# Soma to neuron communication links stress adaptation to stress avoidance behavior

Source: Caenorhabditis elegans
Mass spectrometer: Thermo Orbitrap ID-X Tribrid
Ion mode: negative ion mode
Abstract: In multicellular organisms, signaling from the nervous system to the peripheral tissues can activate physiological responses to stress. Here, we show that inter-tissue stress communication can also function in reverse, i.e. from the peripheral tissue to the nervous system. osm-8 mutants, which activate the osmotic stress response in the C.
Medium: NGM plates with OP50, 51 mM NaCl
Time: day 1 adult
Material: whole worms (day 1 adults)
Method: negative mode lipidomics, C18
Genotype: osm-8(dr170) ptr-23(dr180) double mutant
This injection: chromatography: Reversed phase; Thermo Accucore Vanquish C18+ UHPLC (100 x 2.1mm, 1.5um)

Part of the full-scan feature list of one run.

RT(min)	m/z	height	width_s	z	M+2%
17.82	334.1588	5.4e4	56	-	-
17.82	271.9403	4.9e4	26	-	-
17.85	696.5417	8.8e4	8	-	-
17.85	479.2496	4.7e4	27	-	-
17.87	814.6772	3.2e5	6	-	-
17.87	906.7310	9.1e4	11	-	-
17.87	955.7087	7.6e4	8	-	-
17.87	533.2602	6.8e4	128	-	-
17.87	884.7169	6.4e4	8	-	-
17.87	575.3072	6.2e4	23	-	-
17.87	683.1008	5.2e4	14	-	-
17.87	455.2284	4.8e4	27	-	-
17.90	862.6531	1.8e5	6	-	-
17.90	339.1446	6.8e4	58	-	-
17.92	889.6722	2.2e5	8	-	-
17.92	667.5517	2.2e5	11	1	-
17.92	620.5621	1.4e5	6	-	-
17.92	379.1970	1.1e5	169	-	-
17.92	840.6085	1.0e5	8	-	-
17.92	926.7230	5.6e4	8	-	-
17.92	359.1346	5.5e4	58	-	-
17.92	367.2851	5.0e4	20	-	-
17.92	427.2334	4.8e4	23	-	-
17.92	434.2111	4.5e4	24	-	-
17.92	397.2229	4.5e4	23	-	-
17.95	687.5566	2.1e5	6	-	-
17.95	346.1585	4.8e4	12	-	-
17.95	432.9534	4.5e4	14	-	-
17.97	985.7189	2.4e5	8	1	20
17.97	812.6167	2.2e5	6	1	-
17.97	902.6846	1.3e5	9	-	-
17.97	719.5827	8.8e4	12	1	-
17.97	906.6913	8.5e4	8	-	-
17.97	271.0824	5.5e4	189	-	-
17.97	355.2123	5.4e4	24	-	-
17.97	353.2695	5.1e4	24	-	-
17.97	289.0929	4.5e4	47	-	-
18.00	437.4362	3.0e5	6	-	-
18.00	652.6078	2.9e5	8	-	-
18.00	858.7017	2.0e5	9	-	-
